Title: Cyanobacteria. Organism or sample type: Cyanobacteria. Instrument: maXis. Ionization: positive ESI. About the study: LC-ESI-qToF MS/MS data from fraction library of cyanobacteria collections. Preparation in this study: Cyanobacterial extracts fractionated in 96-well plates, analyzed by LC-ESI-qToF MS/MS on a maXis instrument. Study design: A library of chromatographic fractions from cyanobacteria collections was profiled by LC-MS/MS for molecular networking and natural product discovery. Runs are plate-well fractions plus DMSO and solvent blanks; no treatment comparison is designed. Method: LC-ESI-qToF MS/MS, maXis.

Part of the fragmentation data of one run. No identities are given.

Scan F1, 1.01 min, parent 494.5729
158.967 149;
216.924 209;
226.951 999;
235.911 119;
240.276 133;
242.283 297;
268.286 130;
270.312 311;
284.906 128;
294.939 373;
362.924 244;
380.457 128;
420.881 192;
425.130 116;
452.480 297;
453.481 157;
485.057 126;
492.912 123

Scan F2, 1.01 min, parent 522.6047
158.968 347;
197.055 595;
226.946 512;
226.980 388;
238.907 363;
253.868 363;
270.312 999;
320.962 347;
388.825 619;
449.204 347;
458.050 363;
489.291 388;
491.310 421;
519.334 396;
519.597 537;
519.829 380;
520.574 776;
520.650 363

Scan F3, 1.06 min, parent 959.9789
222.107 683;
451.832 771;
486.356 683;
681.921 701;
777.103 649;
804.593 631;
810.883 631;
812.045 806;
813.804 649;
836.717 719;
854.134 754;
859.605 614;
863.805 614;
864.273 999;
885.635 719;
896.156 578;
942.530 771

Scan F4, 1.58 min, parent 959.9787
578.986 672;
590.743 723;
744.174 620;
757.759 826;
759.601 603;
773.796 637;
796.626 723;
822.246 706;
853.275 913;
855.363 603;
860.802 999;
948.636 551;
958.065 930

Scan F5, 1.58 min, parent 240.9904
127.997 76;
128.951 70;
134.977 76;
161.951 73;
162.972 999;
163.031 73;
163.978 91;
164.968 123;
171.012 76;
173.989 78;
179.092 81;
180.983 492;
181.988 80;
182.986 76;
201.007 86;
207.079 91;
213.974 93;
219.131 80

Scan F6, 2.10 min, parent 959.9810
313.170 943;
453.022 773;
626.751 867;
636.323 660;
713.343 848;
771.157 754;
789.620 660;
797.356 999;
799.206 679;
810.642 528;
821.789 848;
827.166 679;
850.887 811;
923.009 716

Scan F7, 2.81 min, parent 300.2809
140.144 999;
145.062 464;
162.972 569;
212.950 438;
215.990 517;
219.105 605;
220.105 789;
224.135 508;
225.109 491;
238.124 500;
244.075 456;
258.241 517;
264.056 456;
268.042 456;
279.075 552;
291.111 464;
298.167 789;
298.243 552

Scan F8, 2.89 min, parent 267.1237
152.061 126;
156.036 84;
157.000 64;
161.093 60;
165.069 206;
166.075 160;
167.085 999;
168.087 90;
179.071 61;
188.125 61;
192.175 62;
203.128 69;
233.121 73;
238.088 93;
242.160 61;
247.176 67;
248.137 62;
265.072 73

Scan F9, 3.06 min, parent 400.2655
114.128 219;
138.090 121;
170.116 129;
188.051 357;
244.981 84;
275.196 90;
283.230 92;
300.110 106;
321.237 89;
343.084 98;
351.014 93;
365.190 89;
384.244 216;
384.752 139;
385.237 93;
397.301 147;
398.304 173;
400.261 999

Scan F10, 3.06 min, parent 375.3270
158.931 100;
167.092 94;
191.000 90;
217.080 120;
226.217 92;
233.090 124;
246.110 94;
249.085 94;
261.978 122;
263.126 106;
268.926 102;
269.818 90;
270.241 999;
277.047 90;
306.020 94;
328.079 92;
358.206 100;
375.325 244

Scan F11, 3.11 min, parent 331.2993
105.904 42;
219.900 38;
235.038 38;
243.047 38;
247.125 39;
249.119 42;
253.146 39;
255.991 44;
270.243 999;
271.244 208;
283.172 37;
302.095 37;
310.103 41;
313.040 40;
314.273 37;
315.198 37;
329.167 60;
331.296 618

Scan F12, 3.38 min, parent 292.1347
136.073 46;
145.095 45;
148.047 46;
160.134 86;
161.139 55;
167.081 48;
173.137 51;
189.110 50;
198.910 53;
203.994 51;
216.052 47;
220.893 44;
225.131 47;
240.035 49;
252.099 49;
277.216 50;
290.257 56;
292.131 999

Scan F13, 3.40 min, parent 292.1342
115.040 62;
121.106 61;
140.107 72;
147.043 69;
147.118 113;
153.092 59;
159.120 102;
160.131 111;
194.136 67;
214.120 133;
218.174 57;
240.179 67;
257.183 65;
273.212 64;
273.925 60;
287.137 75;
290.160 57;
292.130 999

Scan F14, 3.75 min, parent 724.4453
288.252 20;
310.239 24;
431.172 20;
437.194 999;
438.197 333;
439.202 157;
440.186 21;
484.331 23;
638.896 26;
662.701 25;
721.343 22

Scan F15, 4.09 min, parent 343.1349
107.085 94;
119.091 90;
147.077 75;
177.124 70;
215.093 70;
224.970 83;
230.964 70;
235.135 78;
243.016 86;
264.127 101;
272.953 114;
276.934 83;
283.008 74;
287.006 85;
292.109 74;
311.359 75;
317.173 86;
343.132 999

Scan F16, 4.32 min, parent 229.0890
99.092 121;
101.005 123;
105.035 139;
115.034 110;
138.009 121;
140.049 121;
143.048 107;
146.046 107;
151.038 999;
160.069 137;
163.026 110;
169.128 126;
173.107 139;
187.007 128;
189.944 123;
205.132 149;
206.014 130;
207.015 112

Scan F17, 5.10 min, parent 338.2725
101.025 628;
162.976 657;
180.099 628;
211.168 742;
214.919 657;
251.084 642;
252.050 999;
257.054 742;
259.171 713;
270.005 642;
277.141 756;
284.938 699;
289.054 657;
291.197 699;
302.228 728;
314.052 814;
319.219 671;
330.720 657

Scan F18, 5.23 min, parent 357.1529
125.059 421;
158.927 430;
163.127 438;
201.160 421;
226.931 495;
230.125 404;
271.137 702;
272.138 430;
277.158 454;
288.855 446;
288.924 718;
289.183 454;
306.073 421;
314.063 421;
314.184 999;
327.129 421;
332.199 644;
355.425 438

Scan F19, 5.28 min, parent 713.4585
123.084 558;
289.187 592;
301.170 999;
333.204 592;
338.264 930;
339.277 616;
342.842 639;
491.294 569;
524.265 558;
580.184 523;
586.042 592;
590.343 558;
599.317 558;
600.087 534;
651.418 534;
675.075 558;
703.338 546;
709.504 686

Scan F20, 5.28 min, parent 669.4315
121.101 947;
175.959 719;
197.139 771;
263.107 806;
305.336 824;
362.938 824;
367.219 701;
391.193 771;
417.823 947;
441.081 771;
458.866 736;
477.850 701;
493.246 719;
524.205 719;
621.417 806;
629.345 999;
644.104 771;
656.400 771

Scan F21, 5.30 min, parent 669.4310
193.083 642;
226.955 756;
328.116 628;
350.985 642;
357.151 999;
358.161 685;
377.036 742;
419.203 628;
420.235 671;
517.289 671;
591.647 628;
595.125 799;
595.484 628;
632.179 642;
634.844 699;
635.074 756;
644.876 656;
666.791 642

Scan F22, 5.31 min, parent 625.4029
69.024 715;
167.036 376;
171.057 431;
183.092 477;
226.847 385;
226.958 431;
237.916 541;
246.105 367;
277.128 449;
280.978 577;
285.143 394;
289.183 422;
359.210 999;
361.230 440;
485.199 385;
506.998 367;
513.047 486;
620.534 522

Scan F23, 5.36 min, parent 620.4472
107.086 431;
149.094 519;
162.926 450;
177.114 450;
233.188 754;
248.204 402;
268.008 441;
288.913 450;
293.211 441;
338.266 441;
340.914 509;
350.888 421;
361.207 450;
545.393 402;
564.001 411;
573.312 500;
603.412 999;
604.488 441

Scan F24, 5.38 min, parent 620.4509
181.088 729;
184.070 682;
200.092 729;
230.117 999;
288.206 713;
297.167 809;
299.156 729;
305.151 698;
343.125 650;
357.153 713;
380.836 713;
399.925 745;
403.247 713;
485.155 682;
499.320 713;
561.451 872;
573.130 713;
603.401 951

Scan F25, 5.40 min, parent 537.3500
145.051 500;
147.023 500;
157.083 999;
188.062 500;
216.117 489;
218.070 520;
267.164 562;
281.128 583;
299.174 500;
322.209 593;
326.949 635;
338.291 645;
422.870 500;
481.162 510;
489.074 541;
491.204 697;
535.322 884;
535.460 500

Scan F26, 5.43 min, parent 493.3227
127.039 547;
158.960 559;
238.943 535;
243.116 833;
244.092 571;
274.224 559;
288.925 654;
324.167 559;
354.158 571;
354.757 583;
355.172 583;
381.196 999;
401.168 535;
412.924 571;
421.177 820;
453.744 559;
460.697 630;
470.168 618

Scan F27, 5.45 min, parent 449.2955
95.047 488;
151.012 632;
198.112 533;
235.131 622;
263.173 577;
282.227 521;
338.268 622;
365.149 844;
369.156 622;
401.158 999;
402.696 521;
405.104 533;
405.180 599;
415.191 610;
419.171 866;
424.193 500;
443.505 533;
446.227 511

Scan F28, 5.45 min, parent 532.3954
147.086 435;
177.125 467;
194.937 403;
220.094 411;
247.136 427;
295.239 379;
317.012 427;
362.881 354;
380.805 370;
403.211 379;
404.232 395;
428.179 346;
429.176 427;
437.215 354;
446.532 362;
453.989 338;
468.138 354;
515.355 999

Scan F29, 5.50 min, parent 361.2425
141.069 285;
142.073 194;
158.960 329;
187.110 226;
194.898 206;
199.108 194;
207.123 186;
226.954 285;
251.119 202;
257.147 202;
276.178 206;
283.174 198;
291.170 242;
297.183 246;
305.103 202;
331.093 218;
334.077 206;
359.220 999

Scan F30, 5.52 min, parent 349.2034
134.039 777;
140.911 832;
148.989 851;
181.056 814;
195.950 832;
237.006 943;
250.117 906;
254.877 962;
291.105 999;
291.153 796;
293.958 758;
296.008 888;
305.127 832;
309.065 814;
317.203 869;
347.175 906;
347.216 777;
347.256 796

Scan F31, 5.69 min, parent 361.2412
66.933 88;
140.146 92;
144.073 92;
186.088 90;
195.140 114;
275.091 94;
281.188 104;
285.113 116;
327.215 104;
329.282 92;
333.038 112;
338.713 94;
339.207 92;
348.748 94;
355.155 90;
356.984 112;
359.213 118;
361.236 999

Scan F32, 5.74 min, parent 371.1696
139.046 337;
177.065 305;
203.107 312;
206.926 318;
215.124 337;
234.162 331;
259.127 324;
293.201 350;
326.054 324;
327.200 999;
328.200 726;
328.250 324;
345.208 509;
346.211 573;
347.074 369;
348.058 464;
348.890 369;
352.105 452

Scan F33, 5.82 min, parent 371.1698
105.070 286;
135.122 291;
177.001 271;
199.016 266;
199.044 331;
221.028 261;
242.807 261;
258.061 261;
297.260 301;
308.045 301;
317.046 999;
318.049 261;
326.056 974;
327.202 372;
331.789 326;
333.165 256;
335.061 366;
347.068 316

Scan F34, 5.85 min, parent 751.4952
66.041 725;
193.155 823;
346.226 725;
356.259 803;
357.161 803;
395.880 803;
461.116 823;
521.230 725;
551.191 744;
551.322 862;
591.311 823;
630.784 862;
638.294 705;
651.891 921;
685.936 921;
713.319 588;
749.289 999

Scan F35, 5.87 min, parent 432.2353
131.860 753;
137.028 835;
158.967 657;
178.115 753;
219.103 849;
226.953 999;
255.723 739;
273.134 739;
307.179 698;
321.171 630;
322.167 753;
371.151 917;
372.678 671;
392.171 671;
412.302 630;
425.199 643;
429.214 643;
430.247 630

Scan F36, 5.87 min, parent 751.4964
113.091 512;
148.102 649;
191.103 599;
195.127 649;
210.959 587;
237.024 487;
366.881 574;
371.159 999;
372.175 674;
417.234 649;
429.255 562;
437.174 512;
465.180 587;
563.090 487;
573.865 500;
607.041 562;
677.431 637;
749.342 562

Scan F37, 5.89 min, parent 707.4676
90.979 646;
158.970 779;
268.967 690;
309.193 999;
326.817 617;
419.240 646;
420.901 646;
449.249 632;
457.908 779;
489.827 646;
507.279 661;
557.912 720;
573.341 646;
598.695 735;
636.199 705;
661.776 926;
704.105 646;
705.918 676

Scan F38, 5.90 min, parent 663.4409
228.201 842;
235.125 862;
243.940 901;
248.133 803;
280.205 764;
280.938 823;
305.180 823;
375.037 960;
387.182 764;
420.162 881;
437.041 960;
439.249 803;
455.178 999;
463.928 940;
496.275 823;
532.077 921;
590.745 764;
659.801 940

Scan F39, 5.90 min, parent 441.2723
105.067 369;
122.029 328;
136.063 342;
175.100 376;
177.131 335;
200.098 315;
239.097 389;
246.122 342;
285.140 402;
300.180 362;
301.102 376;
339.193 355;
371.161 999;
378.239 335;
397.202 825;
402.253 342;
416.885 409;
438.257 322

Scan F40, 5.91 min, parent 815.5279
67.067 355;
208.095 355;
226.951 388;
243.953 462;
313.059 339;
338.175 380;
356.913 371;
395.247 512;
418.866 363;
419.182 999;
419.282 388;
420.187 347;
669.436 421;
670.817 339;
678.768 363;
687.746 371;
691.038 421;
766.017 363

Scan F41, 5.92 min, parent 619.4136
162.926 666;
260.114 795;
280.078 888;
287.140 925;
350.896 888;
371.150 758;
379.138 832;
408.206 703;
419.216 925;
449.224 906;
519.002 740;
552.351 703;
553.272 703;
559.323 999;
574.314 906;
579.157 851;
612.348 722;
617.867 777

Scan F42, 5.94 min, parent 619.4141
107.965 631;
171.078 736;
226.949 618;
226.982 618;
232.891 644;
419.224 815;
434.681 776;
460.287 736;
471.987 684;
518.530 644;
532.380 802;
550.196 657;
551.322 684;
552.341 644;
599.406 644;
616.312 723;
617.372 999;
617.860 973

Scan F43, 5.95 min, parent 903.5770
158.020 72;
193.050 72;
226.940 76;
288.923 97;
355.136 78;
360.920 98;
372.156 132;
391.186 100;
519.786 76;
541.789 93;
698.671 80;
704.395 72;
746.185 74;
779.448 78;
814.254 106;
826.498 78;
857.286 84;
903.565 999

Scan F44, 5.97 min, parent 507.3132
133.085 358;
229.197 343;
232.126 450;
271.148 351;
276.148 343;
305.145 396;
331.282 404;
371.163 465;
439.148 511;
440.910 396;
444.969 358;
471.753 381;
474.298 412;
475.938 389;
496.312 999;
496.811 457;
504.290 549;
504.819 633

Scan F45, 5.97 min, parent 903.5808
220.065 779;
245.123 799;
315.151 919;
336.278 999;
336.862 819;
348.964 759;
382.267 759;
493.136 779;
543.661 919;
565.230 839;
578.138 859;
579.763 759;
618.029 779;
680.848 759;
734.246 779;
803.331 839;
825.228 799;
900.605 879

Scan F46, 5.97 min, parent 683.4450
158.962 520;
225.067 753;
229.131 561;
271.145 629;
371.164 999;
373.224 670;
385.257 657;
430.922 698;
447.222 657;
456.223 520;
499.102 533;
530.235 657;
549.547 835;
569.112 520;
622.380 533;
637.138 670;
680.464 533;
681.404 835

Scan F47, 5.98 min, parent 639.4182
169.080 596;
185.001 725;
199.097 854;
206.105 628;
224.086 934;
226.945 644;
227.203 789;
318.210 644;
394.219 805;
399.340 693;
463.773 677;
520.767 693;
547.240 677;
561.183 757;
562.291 999;
570.105 725;
575.122 773;
592.361 773

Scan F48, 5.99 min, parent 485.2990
209.119 384;
243.148 427;
365.146 456;
371.159 374;
383.154 999;
401.165 936;
411.726 365;
424.181 908;
436.068 365;
441.222 432;
442.190 658;
443.195 749;
461.162 456;
465.194 384;
474.290 403;
475.307 442;
482.279 466;
482.796 725

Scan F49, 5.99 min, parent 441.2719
124.045 537;
171.011 562;
233.146 599;
243.095 562;
285.140 936;
287.177 549;
289.109 649;
299.164 762;
357.162 799;
366.134 637;
367.701 662;
371.162 999;
381.213 574;
412.217 612;
430.274 637;
434.424 674;
438.756 612;
439.151 762

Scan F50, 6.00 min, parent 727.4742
184.109 832;
189.160 487;
203.036 511;
216.053 547;
216.085 654;
217.081 999;
227.198 559;
284.932 594;
285.137 500;
307.147 452;
317.200 559;
337.114 464;
356.939 464;
362.938 500;
391.214 487;
602.736 500;
724.314 607;
725.092 464

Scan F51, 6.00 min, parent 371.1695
105.067 845;
145.822 711;
199.044 845;
199.129 711;
223.744 711;
238.949 883;
295.882 711;
297.178 787;
299.181 999;
301.171 807;
301.215 941;
317.033 999;
326.072 979;
327.220 903;
345.197 826;
346.196 749;
346.224 979;
351.269 903

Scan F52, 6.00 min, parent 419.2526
175.074 65;
179.067 95;
180.075 60;
193.080 70;
199.072 89;
219.096 364;
287.163 121;
314.177 80;
331.149 210;
332.153 75;
349.232 64;
352.202 66;
355.129 67;
401.225 70;
414.244 74;
417.236 69;
417.269 107;
419.251 999

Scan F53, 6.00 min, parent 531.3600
111.044 562;
135.007 413;
165.098 406;
194.996 335;
248.095 343;
271.158 359;
293.099 335;
309.947 335;
324.016 343;
331.166 429;
346.200 382;
354.196 429;
363.845 343;
463.234 343;
463.277 374;
497.690 328;
529.315 999;
529.822 445

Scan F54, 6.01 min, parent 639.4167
205.086 421;
209.159 363;
212.148 363;
227.200 660;
228.135 380;
241.157 338;
244.846 396;
259.082 347;
293.129 388;
371.161 999;
463.764 479;
464.761 396;
485.156 388;
515.309 405;
589.256 380;
595.203 347;
636.290 371;
636.390 347

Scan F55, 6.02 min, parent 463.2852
121.070 347;
133.086 304;
140.026 309;
165.105 326;
177.110 478;
188.102 304;
219.097 456;
222.136 309;
227.202 456;
389.211 505;
392.885 309;
401.165 510;
424.179 358;
443.514 336;
452.784 375;
460.270 999;
460.774 662;
461.292 396

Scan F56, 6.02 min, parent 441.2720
98.009 353;
101.015 317;
101.061 286;
132.991 305;
150.102 323;
165.049 292;
205.098 341;
262.108 317;
285.147 907;
323.114 317;
330.157 286;
331.072 335;
331.674 292;
371.166 999;
372.158 359;
438.259 444;
438.760 591;
439.764 329

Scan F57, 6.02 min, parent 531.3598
194.999 251;
251.025 438;
331.167 222;
337.275 263;
383.155 251;
394.891 239;
409.945 286;
430.881 228;
463.264 234;
465.236 239;
466.675 310;
487.860 222;
492.770 286;
500.482 310;
508.241 345;
519.007 234;
529.316 999;
529.817 239

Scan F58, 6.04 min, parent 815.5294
145.104 807;
186.091 684;
213.134 999;
228.957 725;
242.928 835;
301.153 629;
301.178 616;
404.856 602;
419.197 657;
439.721 657;
442.345 698;
484.127 684;
591.752 643;
661.438 643;
701.747 725;
810.564 602;
811.557 985;
812.694 698

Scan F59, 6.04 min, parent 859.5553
214.120 765;
243.114 674;
301.161 713;
387.248 610;
454.864 674;
465.236 558;
528.370 506;
631.750 519;
658.192 467;
688.326 597;
727.420 700;
755.763 506;
774.440 493;
800.187 480;
808.994 493;
855.583 999;
856.477 597;
856.562 649

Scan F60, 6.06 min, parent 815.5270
339.167 511;
364.077 522;
558.791 544;
634.790 533;
646.162 766;
675.738 600;
682.517 544;
731.376 511;
744.963 611;
747.013 589;
750.820 655;
751.223 544;
762.956 566;
801.280 555;
810.520 555;
811.367 555;
811.560 999;
812.553 933

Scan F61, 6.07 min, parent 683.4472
144.099 687;
175.116 648;
178.094 623;
226.949 610;
303.170 584;
335.137 584;
338.127 545;
371.153 999;
435.227 584;
453.554 687;
599.328 817;
613.802 597;
630.175 558;
639.608 740;
644.438 558;
663.451 584;
679.422 571;
679.486 856

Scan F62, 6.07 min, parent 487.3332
121.114 109;
129.829 123;
222.145 114;
259.002 125;
279.915 109;
316.177 114;
333.245 112;
350.911 130;
359.757 130;
365.144 221;
383.147 330;
401.163 230;
419.250 109;
471.330 127;
485.069 146;
485.289 999;
485.358 139;
485.793 869

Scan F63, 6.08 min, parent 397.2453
131.036 438;
144.056 394;
155.070 464;
183.076 491;
234.080 385;
235.141 473;
263.160 464;
283.272 420;
299.157 412;
303.840 412;
304.110 429;
337.103 394;
361.236 736;
366.332 482;
372.721 508;
394.237 797;
394.728 788;
395.242 999

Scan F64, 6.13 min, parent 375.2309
194.094 86;
195.033 70;
199.016 71;
213.118 68;
235.147 67;
245.070 79;
269.019 73;
273.177 70;
277.112 100;
288.156 91;
302.149 77;
351.217 92;
357.191 76;
372.216 124;
372.715 173;
373.172 76;
373.219 129;
375.226 999

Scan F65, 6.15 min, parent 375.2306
93.071 80;
142.062 103;
152.061 76;
192.120 98;
196.083 80;
201.017 78;
213.976 78;
228.198 83;
231.118 81;
233.198 85;
235.092 80;
240.092 78;
300.981 90;
321.129 80;
372.715 216;
373.156 80;
373.225 299;
375.226 999

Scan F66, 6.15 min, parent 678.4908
133.088 999;
147.077 289;
148.080 318;
165.084 480;
175.119 289;
229.186 295;
243.124 404;
247.210 370;
291.231 520;
309.198 329;
355.782 289;
359.218 462;
397.220 318;
404.924 283;
537.342 283;
540.447 306;
661.451 710;
662.452 635

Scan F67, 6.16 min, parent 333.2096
83.006 51;
126.914 54;
177.112 49;
191.105 90;
195.098 54;
205.077 53;
230.851 49;
232.142 999;
233.149 80;
246.155 80;
258.279 55;
264.135 107;
273.147 217;
274.140 58;
295.902 57;
300.132 51;
312.158 55;
331.155 80

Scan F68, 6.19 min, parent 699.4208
131.081 433;
220.945 556;
233.082 443;
269.113 505;
275.138 494;
279.143 443;
288.919 423;
361.052 443;
407.197 494;
419.181 484;
419.234 494;
424.889 999;
465.245 515;
496.771 464;
497.685 453;
579.912 525;
611.333 639;
612.594 587

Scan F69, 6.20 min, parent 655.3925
221.167 556;
247.127 594;
313.989 619;
347.193 581;
367.254 619;
380.271 999;
520.776 695;
530.306 594;
563.746 581;
568.305 569;
574.432 695;
575.062 733;
586.081 758;
599.776 657;
611.333 974;
637.384 556;
640.231 556;
652.402 708

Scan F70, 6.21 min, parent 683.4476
597.324 999

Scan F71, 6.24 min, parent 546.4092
93.864 298;
122.067 240;
147.081 333;
165.094 222;
177.105 218;
235.138 218;
247.206 218;
287.150 369;
291.233 333;
350.881 218;
403.231 506;
418.263 235;
425.441 275;
451.293 204;
512.318 222;
521.249 240;
529.372 999;
533.391 218

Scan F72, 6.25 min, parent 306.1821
81.945 843;
107.963 941;
130.042 862;
131.084 725;
147.086 686;
189.044 744;
196.081 725;
198.183 725;
206.928 784;
207.054 823;
209.113 705;
215.056 607;
225.118 843;
238.113 823;
277.094 999;
304.230 784

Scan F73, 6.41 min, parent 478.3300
153.054 658;
177.091 597;
177.117 560;
183.095 609;
213.068 573;
281.215 560;
287.129 609;
313.133 670;
324.679 573;
350.792 524;
397.166 560;
405.220 560;
407.109 512;
434.255 999;
435.280 731;
448.272 804;
456.211 609;
456.248 560

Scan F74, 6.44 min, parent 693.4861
233.115 758;
247.140 827;
286.146 793;
347.300 965;
360.266 999;
361.207 775;
363.109 809;
384.230 775;
385.242 793;
417.429 706;
449.177 999;
497.148 758;
563.136 879;
628.632 741;
630.699 723;
650.215 706;
653.212 706;
690.614 913
